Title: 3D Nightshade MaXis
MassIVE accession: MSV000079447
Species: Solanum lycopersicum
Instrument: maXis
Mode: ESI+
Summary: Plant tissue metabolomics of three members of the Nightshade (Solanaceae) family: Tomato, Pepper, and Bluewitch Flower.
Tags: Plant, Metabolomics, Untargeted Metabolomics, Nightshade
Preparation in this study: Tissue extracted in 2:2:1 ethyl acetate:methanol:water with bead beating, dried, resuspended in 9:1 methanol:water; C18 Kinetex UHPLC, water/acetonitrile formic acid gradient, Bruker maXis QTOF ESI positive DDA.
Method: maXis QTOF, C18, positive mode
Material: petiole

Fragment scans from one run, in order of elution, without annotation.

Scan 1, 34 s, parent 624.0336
393.970:4 413.975:2 455.984:3 475.993:3 477.989:5 540.004:12 558.016:5 622.029:100 624.033:2

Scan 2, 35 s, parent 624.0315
393.970:4 413.976:3 415.973:2 455.986:3 475.991:4 477.988:6 540.005:14 558.015:4 622.028:100 624.031:2

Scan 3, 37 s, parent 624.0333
393.969:3 413.977:2 415.971:2 455.986:3 475.992:3 477.988:5 540.004:12 558.015:6 622.029:100 624.031:2

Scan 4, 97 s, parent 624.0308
393.970:3 455.986:2 475.992:2 477.988:4 540.005:12 558.014:4 622.029:100 624.032:2

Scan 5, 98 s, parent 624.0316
393.971:4 413.974:2 415.972:2 455.985:3 475.992:3 477.988:6 540.005:13 558.016:4 622.029:100 624.031:2

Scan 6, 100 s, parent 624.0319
393.970:4 455.986:4 475.993:3 477.987:6 540.004:13 541.005:2 558.014:4 622.029:100

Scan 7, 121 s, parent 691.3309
112.112:5 129.139:4 620.253:8 621.266:4 622.025:5 689.318:11 691.330:100

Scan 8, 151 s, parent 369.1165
117.035:11 145.029:44 177.055:100 178.058:10

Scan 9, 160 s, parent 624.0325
331.953:2 393.970:3 455.985:3 475.992:3 477.988:4 540.004:11 558.014:3 622.028:100 624.030:2

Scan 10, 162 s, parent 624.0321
393.970:3 455.986:3 475.991:3 477.988:5 540.005:14 558.014:5 622.029:100

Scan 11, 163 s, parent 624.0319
393.970:3 413.977:2 455.986:3 475.994:3 477.988:5 540.005:12 558.014:4 622.029:100

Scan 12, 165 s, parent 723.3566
193.051:22 222.113:100 223.116:12 250.108:13 252.123:19 287.055:50 291.169:10 293.186:69 294.189:15 321.183:11 386.158:7 531.316:34 532.320:8 557.297:10 689.311:11 720.355:8 721.342:36 723.356:80

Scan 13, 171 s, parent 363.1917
112.113:9 123.045:77 124.048:10 137.060:7 153.056:54 165.055:21 193.050:20 220.097:6 222.113:100 223.116:17 252.124:11 270.146:8 293.185:35 312.089:13 323.194:8 360.684:11 361.186:9 361.685:6

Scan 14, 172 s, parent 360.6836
112.112:11 123.046:60 137.061:6 153.056:35 155.116:7 163.040:11 165.055:15 178.026:12 193.050:21 222.113:100 223.117:13 252.123:7 270.147:6 293.186:25 312.086:16 352.171:7 354.095:7 360.684:7

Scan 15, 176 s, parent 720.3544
129.140:11 193.050:34 220.098:21 221.103:11 222.113:80 250.108:19 291.171:10 293.185:100 294.190:14 320.172:11 321.180:14 386.159:12 482.228:10 529.301:25 530.300:17 531.316:51 557.294:19 720.354:89

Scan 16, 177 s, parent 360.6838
112.113:12 123.045:98 124.047:11 129.140:9 155.118:11 163.039:23 165.055:21 178.026:18 193.050:63 194.055:12 222.112:100 223.115:13 270.146:21 293.187:15 312.084:22 313.090:9 314.106:9 354.100:12

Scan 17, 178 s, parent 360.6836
112.112:18 123.045:100 135.045:7 137.060:10 163.039:16 165.057:11 178.028:11 193.050:38 220.099:7 222.113:62 223.115:6 270.146:21 293.186:13 312.088:14 314.101:7 328.115:6 354.098:10 360.684:9

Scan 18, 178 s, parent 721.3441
155.119:7 193.051:28 220.097:9 222.113:47 223.116:8 250.109:11 291.169:14 292.177:8 293.187:35 320.175:7 386.159:10 411.158:8 529.304:14 530.303:6 531.317:24 557.293:10 719.327:18 721.346:100

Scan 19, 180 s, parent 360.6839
112.113:5 123.045:100 129.140:5 137.059:5 155.117:6 165.055:10 178.051:5 193.049:12 222.113:81 223.115:13 258.078:6 270.145:16 284.089:7 293.186:8 312.087:19 329.117:5 354.098:10 360.683:10

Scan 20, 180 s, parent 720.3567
123.046:6 165.056:5 193.050:11 222.113:70 223.115:10 252.122:6 291.169:9 293.187:26 294.190:5 386.158:6 411.156:7 482.228:10 499.252:5 527.283:5 529.301:8 531.312:5 539.275:7 720.357:100

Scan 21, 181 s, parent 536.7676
112.077:6 127.040:2 145.051:3 161.134:2 163.062:2 414.335:6 457.204:15 457.705:5 458.205:2 527.762:100 528.263:51 528.765:21 529.267:4 529.767:2

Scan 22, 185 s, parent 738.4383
222.111:6 736.424:100 738.438:81

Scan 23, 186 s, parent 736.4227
193.050:9 222.114:8 293.184:5 736.424:100

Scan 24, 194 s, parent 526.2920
124.114:22 145.051:45 146.052:24 161.133:47 255.210:35 416.350:100 417.356:32 432.346:25 457.203:93 457.706:50 458.213:23 519.765:51 520.263:56 520.765:27

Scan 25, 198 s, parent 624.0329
393.970:3 413.976:3 455.986:3 475.993:3 477.989:5 540.005:14 558.015:4 622.029:100

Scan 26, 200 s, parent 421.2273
97.030:7 106.030:17 124.040:51 127.040:13 145.050:7 162.129:8 250.072:21 268.081:65 269.082:11 340.201:85 340.703:42 341.207:34 341.711:8 394.308:14 412.320:100 413.323:43 414.333:35 415.338:9

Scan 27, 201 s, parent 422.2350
106.030:16 124.040:49 127.041:9 145.051:8 250.071:11 268.082:47 269.084:7 340.200:21 340.702:6 341.208:62 341.711:33 342.210:7 396.325:7 412.320:32 413.322:14 414.336:100 415.339:24 416.341:7

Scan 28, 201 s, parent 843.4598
222.112:5 303.053:9 841.441:28 843.458:100

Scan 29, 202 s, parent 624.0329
393.969:3 415.971:3 455.986:3 475.993:3 477.988:6 540.004:14 541.007:2 558.016:4 622.029:100 624.032:2

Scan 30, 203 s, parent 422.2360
97.029:3 106.030:10 109.030:5 124.041:33 127.040:8 145.050:4 250.071:10 268.082:40 269.086:5 341.209:80 341.710:34 342.212:7 342.712:3 396.325:5 412.318:3 414.336:100 415.339:31 416.343:4
